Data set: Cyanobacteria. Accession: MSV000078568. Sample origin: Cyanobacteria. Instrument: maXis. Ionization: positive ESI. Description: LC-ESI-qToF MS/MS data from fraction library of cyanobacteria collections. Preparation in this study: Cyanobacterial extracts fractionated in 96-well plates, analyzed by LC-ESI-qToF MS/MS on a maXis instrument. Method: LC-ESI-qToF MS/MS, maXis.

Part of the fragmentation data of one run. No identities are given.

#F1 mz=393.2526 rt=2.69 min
138.9658:74 214.2732:88 223.0544:75 226.9052:79 255.8961:79 256.9382:100 282.9620:77 306.9685:91 308.9907:91 310.9845:97 314.0100:77 315.1113:74 332.3985:81 391.1555:83

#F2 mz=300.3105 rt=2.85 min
140.1410:100 150.0451:31 164.0480:31 171.1211:35 220.0992:59 221.0820:31 223.9441:42 229.0866:34 235.1751:35 240.9927:43 257.2466:45 275.2054:31 275.2516:34 289.1179:32

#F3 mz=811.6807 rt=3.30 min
247.1505:58 347.1967:49 352.2247:62 387.1942:53 414.2875:49 458.1657:48 506.0077:47 572.7219:47 593.1376:49 690.8053:46 782.6121:52 808.5679:95 809.4241:84 809.5746:100

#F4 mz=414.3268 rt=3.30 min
109.0976:36 178.0936:39 255.0882:37 261.0862:86 303.2143:38 339.0914:57 347.2597:36 365.2665:61 368.2584:39 387.2505:61 396.2701:94 396.7708:41 405.2743:72 405.7832:100

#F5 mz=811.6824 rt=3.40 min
202.1307:29 312.2146:29 356.2669:36 356.7761:29 387.2613:49 396.2699:41 414.2863:26 414.7845:45 669.4391:30 808.5869:78 809.0851:100 809.3966:31 809.5780:53 810.0874:29

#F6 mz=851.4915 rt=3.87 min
137.0629:6 165.0543:6 227.1335:6 243.0940:6 351.2287:6 437.1925:100 438.1965:30 486.8844:6 501.0694:6 628.8491:7 629.8926:6 719.5762:6 722.0448:8 793.5694:6

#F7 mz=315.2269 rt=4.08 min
98.0738:66 135.0805:82 137.0607:75 149.0564:57 150.0652:85 186.9773:81 199.1513:60 205.0616:62 209.1025:68 218.0455:100 225.0420:60 275.0447:81 295.2217:63 313.1617:69

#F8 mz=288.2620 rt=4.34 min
116.0643:61 117.0703:100 131.0858:52 141.0702:47 171.1126:55 173.1331:74 175.1487:76 177.0096:45 223.2068:47 227.0588:52 249.0854:69 258.9208:50 273.1831:56 286.3116:87

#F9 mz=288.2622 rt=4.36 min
107.0857:33 117.0667:85 131.0839:35 133.0987:32 144.0776:33 171.0241:37 171.1126:46 175.1465:67 186.1239:33 216.0898:36 255.1399:37 273.2292:36 275.1076:33 286.3091:100

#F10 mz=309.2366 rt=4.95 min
148.0838:7 149.0917:84 150.0961:7 165.0852:5 166.0953:19 167.1032:6 207.0982:100 208.0993:11 209.1012:6 211.0583:6 221.1121:7 264.2091:5 291.1941:8 307.1594:7

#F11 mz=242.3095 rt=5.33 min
113.9813:24 127.9649:22 145.8941:26 159.0757:25 162.9725:100 183.0255:28 187.0864:27 200.0107:22 201.0603:23 214.9156:21 215.0790:24 220.0103:23 223.0910:29 240.2391:23

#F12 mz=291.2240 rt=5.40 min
97.0712:41 119.0810:36 123.0816:37 157.0215:42 160.1321:96 186.9991:39 215.1050:34 240.1000:37 257.2007:40 258.8182:32 274.2169:32 275.1933:33 289.1031:37 289.1756:100

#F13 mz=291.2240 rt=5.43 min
96.1245:30 125.1327:29 165.0264:26 177.1659:30 183.0264:50 187.1434:27 204.0881:25 213.0696:25 223.1236:31 247.1297:25 251.0934:25 256.0945:27 289.1293:30 289.1788:100

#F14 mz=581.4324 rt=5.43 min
217.1297:50 230.1159:48 240.9396:60 254.9746:54 291.1894:86 307.1552:100 309.2012:76 319.1562:59 327.1736:77 360.0527:50 363.1105:51 405.0304:79 443.0981:50 564.3530:57

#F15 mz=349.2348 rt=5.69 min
133.0985:73 194.1640:71 196.9275:67 214.0787:84 235.1301:61 236.0893:57 237.0535:60 263.1294:66 272.0821:57 308.9057:66 324.1243:67 329.1093:60 347.2170:61 347.2521:100

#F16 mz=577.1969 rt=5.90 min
149.0219:100 150.0246:38 162.0538:24 177.0546:23 193.0497:61 193.0758:24 206.0774:27 288.9215:27 404.2697:24 439.8865:24 470.2113:27 533.1437:27 573.3429:27 573.8481:37

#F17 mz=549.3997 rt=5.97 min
159.1158:41 211.0612:37 230.8985:39 296.2007:37 319.1844:93 346.0974:37 365.2704:37 403.2402:59 404.2587:41 421.2523:48 467.2643:37 487.3348:100 505.2039:36 505.3437:50

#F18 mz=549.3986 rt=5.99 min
195.0555:28 206.0461:31 213.1540:30 231.0983:28 403.2454:100 403.3142:30 421.2694:30 458.2144:31 487.3362:66 488.3441:34 489.3477:52 489.6905:30 505.3439:30 506.3410:33

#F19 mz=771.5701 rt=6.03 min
127.9467:98 165.0060:96 297.0610:87 352.1100:79 365.1346:79 378.1982:81 387.9556:100 443.1023:83 512.8145:81 623.7301:87 635.0688:85 704.6119:79 705.3252:98 750.0837:90

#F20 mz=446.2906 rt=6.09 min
139.1163:74 157.0688:63 205.0795:63 245.1216:93 285.1397:100 309.8598:71 319.3836:66 335.1555:74 365.1423:95 382.8256:63 383.1549:79 397.2179:60 443.2797:71 444.7668:70

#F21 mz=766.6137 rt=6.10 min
179.0755:56 189.0813:56 226.9490:100 247.2012:54 253.9364:66 254.9236:57 288.9194:54 371.1521:62 436.2167:62 439.1562:63 462.8477:66 492.9035:65 548.7654:72 764.3438:60

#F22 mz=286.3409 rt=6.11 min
91.0519:62 99.1173:61 116.1030:67 137.0912:67 159.1134:67 173.0944:88 206.0691:83 214.1664:80 227.1490:72 227.1730:67 253.0464:68 268.1412:65 269.1557:68 284.2924:100

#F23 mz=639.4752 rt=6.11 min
226.9513:100 240.9583:51 326.2566:58 338.1539:55 341.2608:47 343.2121:48 349.1366:45 365.1501:58 385.3535:47 394.7196:53 428.1290:46 492.2202:66 555.2844:45 581.2142:46

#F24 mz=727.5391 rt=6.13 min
174.9503:71 315.1724:68 382.8374:71 393.1234:79 525.8213:84 530.8441:72 565.2406:69 568.8201:78 595.1996:87 631.8780:100 641.3599:81 706.4801:79 707.5679:76 725.3813:72

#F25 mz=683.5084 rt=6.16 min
173.1832:70 191.1009:71 203.1367:76 220.9290:70 258.1652:97 269.9853:76 276.9392:84 299.2705:78 361.8713:71 416.2049:70 419.2148:75 554.3087:78 560.8926:75 680.5116:100

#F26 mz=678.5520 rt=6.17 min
146.1104:75 158.9676:53 159.1182:62 177.1155:48 247.2106:59 274.8863:48 291.2277:100 298.9218:52 381.0676:52 474.8445:48 503.7197:53 636.0620:48 661.4548:71 674.9404:55

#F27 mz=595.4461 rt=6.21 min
201.0996:60 236.9587:59 264.0828:67 271.1508:63 314.0287:59 319.2166:62 325.8538:66 355.2239:75 355.2502:62 375.1931:100 406.8589:71 409.4925:64 417.3304:63 511.3013:75

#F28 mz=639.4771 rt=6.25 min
155.0652:56 170.0938:66 196.0241:58 215.0912:57 287.1464:100 289.7120:58 302.1250:58 315.1799:79 349.0995:58 361.2513:67 375.1970:71 514.2853:54 575.1464:69 636.4606:94

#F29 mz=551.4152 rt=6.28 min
142.0614:49 155.0675:45 186.0816:100 199.0918:77 234.1244:48 243.1255:65 271.1542:57 325.8324:55 327.2386:47 375.8412:47 387.9910:52 438.1896:46 526.9764:47 549.8527:52

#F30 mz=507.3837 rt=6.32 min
98.0561:63 127.0367:96 155.0650:59 171.0653:63 192.0982:86 206.0918:58 244.1195:55 261.9333:61 262.1124:60 337.2409:56 363.2471:59 426.3023:60 433.1921:58 439.1482:100

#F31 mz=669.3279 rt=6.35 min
304.1413:34 511.2358:59 512.2198:34 523.2210:39 537.1909:33 538.2324:44 553.2478:100 554.2415:40 555.2479:49 567.2188:67 568.2245:60 582.2440:90 583.2440:83 584.2471:33

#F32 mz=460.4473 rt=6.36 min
141.0219:61 147.0719:47 156.0753:48 171.0683:49 180.0704:50 220.1105:51 235.0571:49 253.9619:46 274.1412:46 278.1396:49 333.2311:53 335.1885:100 390.9169:52 421.1936:56

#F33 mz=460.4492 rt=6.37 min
144.0990:56 146.0430:51 165.0873:56 186.0824:96 197.9539:59 243.1502:59 291.2311:58 306.1715:59 316.1978:80 317.1469:53 317.1859:58 350.8749:72 391.2542:100 445.8167:66

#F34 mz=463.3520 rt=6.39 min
156.0726:6 177.0544:7 199.0912:8 209.0534:7 215.0844:7 216.0984:7 247.0290:7 278.1990:7 376.1031:7 377.1921:10 379.2164:9 442.3062:7 460.3976:100 461.4012:87

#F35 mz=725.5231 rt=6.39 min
288.1481:27 325.2000:25 344.2261:28 364.2031:27 402.2312:23 415.2672:25 444.9135:25 480.6994:26 533.1479:26 608.0534:24 612.3608:100 613.3697:42 658.7363:26 709.4214:24

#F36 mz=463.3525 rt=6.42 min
199.0887:8 254.9781:6 291.0753:7 309.7517:6 316.1841:7 337.1620:20 367.7790:8 416.9366:6 419.1869:8 430.1699:6 434.9049:8 460.4001:100 461.1759:6 461.4008:94

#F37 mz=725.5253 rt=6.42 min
234.1015:30 341.1983:17 349.1776:17 402.2440:18 408.7804:17 419.3214:16 550.7495:17 564.3253:17 585.2563:18 588.7715:16 612.3574:100 613.3614:42 614.3719:32 704.4595:18

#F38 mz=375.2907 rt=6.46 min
118.9854:93 122.0990:95 135.0133:76 155.0028:80 182.0893:82 189.1852:100 213.1303:87 238.0994:82 263.0970:80 274.9751:82 295.0699:78 297.1326:84 329.1560:82 352.4270:98

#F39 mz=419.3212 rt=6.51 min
135.0019:51 219.0958:59 222.1080:53 291.1108:67 293.1359:64 303.1945:51 319.2321:55 320.9364:55 337.2335:61 338.2329:68 339.1398:53 354.1970:55 359.2175:100 404.1737:79

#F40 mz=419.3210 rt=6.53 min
54.8914:62 95.9022:62 207.0945:60 235.1272:54 239.1419:68 246.8541:56 277.1447:62 335.1879:54 336.1838:54 339.2413:100 383.9636:59 385.2362:85 403.2140:56 417.2422:83

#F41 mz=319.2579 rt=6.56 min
105.0682:100 137.0561:43 180.0664:55 184.0823:43 202.0405:39 237.0108:43 237.1089:42 257.9481:42 275.0052:43 275.1966:41 276.9591:38 291.2142:39 311.1891:39 317.2057:73

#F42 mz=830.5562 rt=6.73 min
222.9331:80 226.9496:73 268.0886:65 337.1001:68 426.9883:73 616.8102:71 635.3190:74 646.3482:100 685.3568:61 707.5356:64 721.9437:73 731.4106:65 732.3804:65 738.0046:65

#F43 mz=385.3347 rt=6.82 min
133.1032:79 136.1280:65 154.8915:75 186.0994:85 196.1241:62 228.0945:75 260.9196:68 276.9889:100 277.1114:63 307.2205:65 343.0089:66 345.0760:83 365.3741:90 366.3105:65

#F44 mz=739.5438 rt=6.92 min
220.9328:21 252.1165:36 318.2151:20 385.1778:27 390.8503:20 400.9956:22 418.0060:21 454.3503:19 500.3092:22 518.2963:22 626.3756:100 627.3779:24 628.3777:28 695.4662:22

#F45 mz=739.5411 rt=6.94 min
289.1594:17 321.2356:16 340.1417:17 349.1848:19 350.1778:19 389.1791:17 397.2494:21 401.2777:16 529.3131:28 604.7991:19 612.3552:23 626.3749:100 627.3773:46 628.3829:37

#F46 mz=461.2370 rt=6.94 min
64.9691:5 134.8399:5 143.0473:5 148.9942:7 166.8670:5 336.1470:6 354.8185:5 356.1169:100 357.1221:39 358.1120:10 359.1164:7 359.1465:5 398.2933:5 459.3261:7

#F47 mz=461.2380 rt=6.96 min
340.1445:2 345.4122:2 356.1172:100 357.1196:33 358.1143:13 359.1199:2 360.1217:2 428.2130:5 429.2056:2

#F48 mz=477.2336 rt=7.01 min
105.0678:6 242.8894:9 267.0436:8 289.1425:7 355.1093:47 356.1078:22 357.1142:12 377.2338:11 439.2019:7 444.1846:100 445.1865:48 446.1877:22 475.1869:6 475.2953:9

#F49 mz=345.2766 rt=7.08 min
105.0564:63 152.0635:83 167.1423:58 181.0811:58 240.2294:64 255.2033:71 259.1416:64 280.0411:71 280.9177:67 319.1382:70 327.2346:76 328.3155:66 343.1812:66 343.2151:100

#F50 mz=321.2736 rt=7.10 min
127.1466:27 147.1153:28 167.0729:28 177.1286:35 193.0824:100 194.0838:25 217.8987:27 219.1844:29 267.7566:27 273.1865:25 279.1960:27 280.9212:37 300.9083:25 319.2270:47

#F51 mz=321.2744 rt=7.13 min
149.0212:13 157.0964:11 193.0823:100 207.1331:12 214.9213:13 221.8827:16 234.1366:17 254.9048:13 255.7125:14 261.8754:13 288.2029:14 305.2078:15 319.1300:12 319.1919:22

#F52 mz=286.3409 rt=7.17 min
107.0876:12 110.9755:12 111.1139:14 127.1430:12 155.1044:13 175.0185:14 183.1597:12 192.9871:14 242.9173:16 243.2275:17 244.1223:12 253.1439:11 284.2932:13 284.3307:100

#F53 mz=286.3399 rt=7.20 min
134.9809:34 138.0526:23 159.0729:24 197.1229:26 201.8932:26 207.0067:27 213.0867:24 220.9394:24 260.1036:32 261.9587:27 268.2969:45 269.1159:26 284.2952:40 284.3282:100

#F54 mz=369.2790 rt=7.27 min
174.0825:36 200.9978:35 226.9716:32 236.1534:32 251.1888:36 286.3169:33 288.9259:36 289.1289:32 303.1768:50 325.1640:33 329.1979:34 329.2428:34 338.0763:37 367.2243:100

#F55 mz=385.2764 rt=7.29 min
181.0877:17 218.1256:10 257.1497:53 258.1545:16 297.1783:14 298.1892:100 299.1920:10 309.1826:9 315.1935:18 339.1936:77 340.1972:29 367.2233:30 368.2402:12 383.2182:13

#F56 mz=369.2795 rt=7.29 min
133.1031:24 140.0404:26 193.0508:26 193.0979:25 197.0672:28 203.8777:21 226.0642:18 236.9127:20 239.2033:18 291.1495:18 321.1323:20 328.1966:22 367.2185:100

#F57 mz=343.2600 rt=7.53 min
133.0824:88 159.1131:91 185.1302:93 201.0853:56 201.1220:100 205.0671:58 211.1463:60 213.1100:59 253.1883:65 271.1570:55 299.1979:58 327.2290:78 340.3893:59 341.1787:81

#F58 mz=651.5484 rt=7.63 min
179.1103:3 204.8936:3 207.0980:71 208.1017:8 319.2229:8 335.1978:6 337.0994:4 337.2334:100 338.1903:3 338.2383:14 353.2110:3 422.1909:3 457.2009:3 649.4487:4

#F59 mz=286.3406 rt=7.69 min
111.1141:37 125.0949:37 141.9594:39 143.0879:34 207.1011:39 207.1703:35 214.2128:35 229.2181:35 241.1095:35 257.1892:100 267.1651:87 269.1163:41 284.2969:67 284.3305:40

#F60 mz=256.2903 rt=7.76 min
94.1212:80 129.9918:70 165.1615:73 179.0911:98 188.9852:98 189.0153:82 206.9292:100 213.1010:89 213.9229:79 226.9053:91 230.9826:70 231.1066:79 250.0343:86 256.2939:100
